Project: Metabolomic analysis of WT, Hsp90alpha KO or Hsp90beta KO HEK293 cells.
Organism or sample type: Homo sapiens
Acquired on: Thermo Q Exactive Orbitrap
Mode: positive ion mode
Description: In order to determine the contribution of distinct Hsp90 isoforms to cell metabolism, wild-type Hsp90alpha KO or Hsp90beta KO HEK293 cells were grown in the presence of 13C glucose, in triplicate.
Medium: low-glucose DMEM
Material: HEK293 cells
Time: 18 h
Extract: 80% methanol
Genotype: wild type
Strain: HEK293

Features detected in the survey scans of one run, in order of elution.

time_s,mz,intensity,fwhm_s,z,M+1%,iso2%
451,475.132,3.7e4,12,-,-,-
451,152.082,3.2e4,55,-,-,-
451,130.163,3.2e4,25,-,-,-
451,199.180,3.0e4,49,-,-,-
452,337.056,3.9e5,12,1,11,11
452,359.038,2.4e5,15,1,12,17
452,289.052,2.2e5,20,-,-,-
452,270.058,2.2e5,19,-,-,-
452,470.130,1.2e5,11,1,30,-
452,204.134,1.1e5,15,-,-,-
452,343.060,1.0e5,17,1,26,30
452,273.075,5.4e4,17,-,-,-
452,112.050,4.8e4,31,-,-,-
452,618.166,3.6e4,9,-,-,-
452,261.120,3.5e4,19,-,-,-
452,385.255,3.4e4,14,-,-,-
452,233.049,3.4e4,21,-,-,-
452,114.531,3.2e4,6,-,-,-
452,246.094,2.9e4,10,-,-,-
453,322.156,3.6e5,14,1,7,-
453,150.052,3.1e5,17,-,-,-
453,294.154,1.9e5,22,1,15,-
453,316.136,1.5e5,14,-,-,-
453,158.117,7.6e4,34,-,-,-
453,203.081,4.5e4,12,-,-,-
453,126.091,3.6e4,42,-,-,-
453,323.075,3.4e4,9,-,-,-
453,96.064,3.3e4,50,-,-,-
453,514.093,3.3e4,9,-,-,-
453,292.027,3.1e4,21,-,-,-
453,142.050,3.0e4,30,-,-,-
454,221.092,1.3e5,14,-,-,-
454,248.026,1.1e5,20,-,-,-
454,365.055,6.8e4,16,-,-,-
454,150.070,6.4e4,14,-,-,-
454,508.088,5.8e4,12,-,-,-
454,235.080,5.8e4,16,-,-,-
454,251.185,3.8e4,85,-,-,-
454,152.047,3.7e4,32,-,-,-
454,169.133,3.3e4,56,-,-,-
454,278.999,3.1e4,23,-,-,-
454,166.107,2.9e4,49,-,-,-
456,300.174,3.8e5,22,1,7,-
456,232.048,2.2e5,21,-,-,-
456,311.034,1.6e5,24,-,-,-
456,254.030,1.3e5,20,-,-,-
456,208.075,7.4e4,71,-,-,-
456,371.055,5.9e4,11,-,-,-
456,132.065,5.5e4,18,-,-,-
456,349.073,4.9e4,10,-,-,-
456,169.079,3.6e4,47,-,-,-
456,228.094,3.5e4,8,-,-,-
456,344.138,3.3e4,16,-,-,-
456,171.138,2.9e4,32,-,-,-
457,206.040,2.8e5,13,-,-,-
457,206.112,1.2e5,13,-,-,-
457,282.119,1.0e5,16,-,-,-
457,135.075,4.2e4,11,-,-,-
457,111.092,3.9e4,34,-,-,-
457,225.084,3.8e4,9,-,-,-
457,186.076,3.3e4,29,-,-,-
457,269.024,3.3e4,23,-,-,-
457,441.040,3.3e4,16,-,-,-
457,175.086,3.3e4,14,-,-,-
458,203.102,1.1e5,13,-,-,-
458,270.008,5.8e4,26,-,-,-
458,168.065,3.7e4,46,-,-,-
459,276.025,3.6e4,20,-,-,-
461,234.014,4.3e4,27,-,-,-
461,314.009,4.1e4,29,-,-,-
461,134.081,4.1e4,13,-,-,-
461,289.040,3.8e4,16,-,-,-
461,408.197,3.1e4,11,-,-,-
462,114.055,4.7e4,27,-,-,-
463,160.133,7.0e4,16,-,-,-
463,100.039,3.9e4,35,-,-,-
464,166.072,3.9e5,21,1,8,8
464,230.186,6.1e4,21,-,-,-
464,352.011,4.5e4,18,-,-,-
464,113.107,3.7e4,53,-,-,-
466,203.139,7.5e4,18,-,-,-
466,292.992,6.6e4,14,-,-,-
466,105.074,3.9e4,49,-,-,-
467,252.015,1.0e5,14,-,-,-
467,262.981,6.9e4,13,-,-,-
467,206.027,5.8e4,24,-,-,-
467,239.048,3.4e4,13,-,-,-
468,222.005,3.7e5,21,1,6,-
468,128.953,2.2e5,14,-,-,-
468,135.003,1.6e5,18,-,-,-
468,138.013,7.0e4,15,-,-,-
468,255.025,4.1e4,14,-,-,-
468,180.978,3.6e4,21,-,-,-
468,277.014,3.3e4,9,-,-,-
470,130.086,3.4e5,30,1,7,-
470,224.128,1.4e5,15,-,-,-
470,236.038,9.0e4,15,-,-,-
470,102.131,8.6e4,25,-,-,-
470,179.994,6.2e4,14,-,-,-
471,225.029,1.1e5,20,-,-,-
472,320.039,4.8e4,9,-,-,-
472,184.003,3.4e4,16,-,-,-
472,181.162,3.1e4,53,-,-,-
473,187.108,3.2e5,17,1,10,-
473,217.118,1.7e5,20,1,10,-
473,166.054,5.7e4,56,-,-,-
473,157.061,3.6e4,11,-,-,-
473,195.034,2.9e4,10,-,-,-
475,103.086,1.7e5,83,-,-,-
475,263.085,1.1e5,10,-,-,-
475,192.024,8.3e4,10,-,-,-
475,202.042,3.5e4,6,-,-,-
475,601.333,3.4e4,17,-,-,-
475,361.119,3.3e4,5,-,-,-
475,244.053,3.0e4,7,-,-,-
475,247.027,3.0e4,6,-,-,-
476,241.103,2.1e5,12,1,12,14
476,228.098,2.1e5,10,1,9,-
476,279.062,2.0e5,10,-,-,-
476,262.091,1.9e5,16,1,9,-
476,216.123,4.9e4,15,-,-,-
476,377.097,4.2e4,6,-,-,-
476,320.142,4.1e4,6,-,-,-
476,282.037,3.7e4,9,-,-,-
476,89.115,3.6e4,50,-,-,-
476,339.137,3.4e4,5,-,-,-
477,162.050,3.1e5,11,-,-,-
477,257.080,2.7e5,10,1,13,-
477,240.109,1.3e5,15,-,-,-
477,336.120,1.3e5,7,1,19,-
477,298.161,7.3e4,7,-,-,-
477,238.086,5.1e4,9,-,-,-
477,279.112,4.4e4,7,-,-,-
477,355.114,3.7e4,5,-,-,-
477,356.073,3.5e4,5,-,-,-
477,135.101,3.4e4,63,-,-,-
478,314.138,3.6e5,7,1,26,-
478,119.080,2.1e5,5,-,-,-
478,374.213,1.2e5,9,-,-,-
478,333.133,9.4e4,9,-,-,-
478,317.155,8.6e4,9,-,-,-
478,394.179,7.7e4,9,-,-,-
478,410.157,7.5e4,7,-,-,-
478,118.122,6.5e4,7,-,-,-
478,390.190,6.1e4,6,-,-,-
478,299.095,4.8e4,5,-,-,-
478,139.086,4.8e4,64,-,-,-
478,94.065,4.7e4,52,-,-,-
479,118.089,2.5e5,15,-,-,-
479,372.197,1.9e5,8,1,28,-
479,388.175,1.3e5,10,-,-,-
479,271.096,8.8e4,8,-,-,-
479,258.039,8.3e4,8,-,-,-
479,334.104,7.4e4,9,-,-,-
479,296.145,7.4e4,8,-,-,-
479,353.099,5.2e4,10,-,-,-
479,112.076,3.7e4,21,-,-,-
479,216.054,3.5e4,9,-,-,-
479,156.565,3.1e4,5,-,-,-
481,331.117,1.3e5,12,-,-,-
481,408.141,8.9e4,8,-,-,-
481,153.066,5.3e4,64,-,-,-
481,176.070,4.2e4,7,-,-,-
481,200.076,3.0e4,11,-,-,-
482,386.160,3.1e5,12,1,18,-
482,159.113,3.1e5,21,1,9,-
482,119.083,2.0e5,11,-,-,-
482,370.182,1.9e5,11,1,31,-
482,116.063,1.8e5,8,-,-,-
482,120.154,1.1e5,6,-,-,-
482,155.557,1.1e5,12,-,-,-
482,194.117,9.5e4,77,-,-,-
482,112.191,9.5e4,5,-,-,-
482,392.164,8.8e4,8,-,-,-
482,96.081,8.8e4,16,-,-,-
482,428.107,7.1e4,8,-,-,-
482,86.074,5.5e4,5,-,-,-
482,100.505,3.7e4,5,-,-,-
483,116.064,3.5e5,16,-,-,-
483,156.102,2.5e5,17,-,-,-
483,116.081,1.4e5,12,-,-,-
483,122.277,6.3e4,8,-,-,-
483,412.129,5.8e4,10,-,-,-
483,158.100,4.0e4,14,-,-,-
483,469.121,4.0e4,11,-,-,-
484,154.026,1.3e5,14,-,-,-
484,116.080,1.3e5,5,-,-,-
484,189.097,1.1e5,21,-,-,-
484,254.119,7.8e4,11,-,-,-
484,243.407,6.7e4,7,-,-,-
484,241.154,5.8e4,12,-,-,-
484,240.588,4.9e4,8,-,-,-
484,390.160,4.8e4,8,-,-,-
484,311.074,4.5e4,10,-,-,-
484,543.172,4.5e4,4,-,-,-
484,158.447,3.7e4,12,-,-,-
484,112.192,3.4e4,10,-,-,-
485,114.106,3.1e5,12,-,-,-
485,250.107,2.8e5,7,2,24,-
485,390.148,1.7e5,12,1,38,-
